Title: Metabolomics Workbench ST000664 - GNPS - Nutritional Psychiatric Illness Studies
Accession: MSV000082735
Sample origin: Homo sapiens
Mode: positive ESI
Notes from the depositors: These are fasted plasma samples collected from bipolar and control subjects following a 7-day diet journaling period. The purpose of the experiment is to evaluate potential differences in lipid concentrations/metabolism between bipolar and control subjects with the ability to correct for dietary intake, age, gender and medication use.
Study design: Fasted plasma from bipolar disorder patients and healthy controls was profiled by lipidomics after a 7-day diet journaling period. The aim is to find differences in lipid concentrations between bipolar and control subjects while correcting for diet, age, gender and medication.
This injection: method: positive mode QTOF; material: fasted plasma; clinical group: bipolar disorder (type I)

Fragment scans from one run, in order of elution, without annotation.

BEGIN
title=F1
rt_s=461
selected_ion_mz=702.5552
59.0627:999|60.0632:110|312.0029:87|
339.2785:213|355.0585:93|355.0897:93|
371.1048:71|508.3415:111|561.5200:88|
700.2882:261
END

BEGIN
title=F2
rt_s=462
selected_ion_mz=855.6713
184.0739:105|193.0227:16|795.4611:19|
795.5740:20|795.6251:45|796.6100:20|
797.6252:186|810.6418:18|819.5504:11|
855.6783:999
END

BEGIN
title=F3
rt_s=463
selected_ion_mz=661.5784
269.2274:98|270.2301:69|287.2372:133|
288.2385:131|339.2906:999|340.2949:997|
361.2767:165|362.2778:162|626.5205:686|
644.5366:871
END

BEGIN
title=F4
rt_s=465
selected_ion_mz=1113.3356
59.0613:36|787.6863:56|804.1282:43|
811.6959:57|835.6904:58|1113.3430:999
END

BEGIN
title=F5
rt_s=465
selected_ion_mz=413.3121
148.8902:95|162.9467:247|232.9818:624|
250.9934:170|264.2680:114|293.0052:876|
311.0161:218|353.0673:178|404.3077:251|
413.3134:999
END

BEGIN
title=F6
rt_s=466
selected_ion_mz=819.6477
184.0732:612|586.5844:71|604.6129:116|
612.6012:95|630.6112:99|750.5865:133|
760.6063:278|761.5869:999|790.1111:127|
817.0287:93
END

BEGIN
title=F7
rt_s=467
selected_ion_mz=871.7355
184.0737:185|813.6829:999|871.7375:134
END

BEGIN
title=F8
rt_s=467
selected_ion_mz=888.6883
184.0745:82|405.2685:129|431.3902:251|
441.2865:863|705.5751:82|789.6722:129|
826.6074:93|830.6762:182|874.6671:83|
888.6917:999
END

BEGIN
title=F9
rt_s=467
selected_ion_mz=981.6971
184.0739:142|787.6708:999|981.6939:209
END

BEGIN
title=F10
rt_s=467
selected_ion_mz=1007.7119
184.0733:129|813.6848:999|1007.7127:196
END

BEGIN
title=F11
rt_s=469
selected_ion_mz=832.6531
184.0733:145|612.6036:22|649.5164:23|
652.6196:35|652.6389:18|670.6351:125|
691.6054:22|773.5054:55|774.6342:899|
832.6597:999
END

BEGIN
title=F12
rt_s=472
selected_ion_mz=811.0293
184.0736:146|626.5837:86|627.5875:564|
628.5908:26|750.5784:92|751.5784:999|
752.5834:55|787.6660:22|792.6725:22|
808.0498:28
END
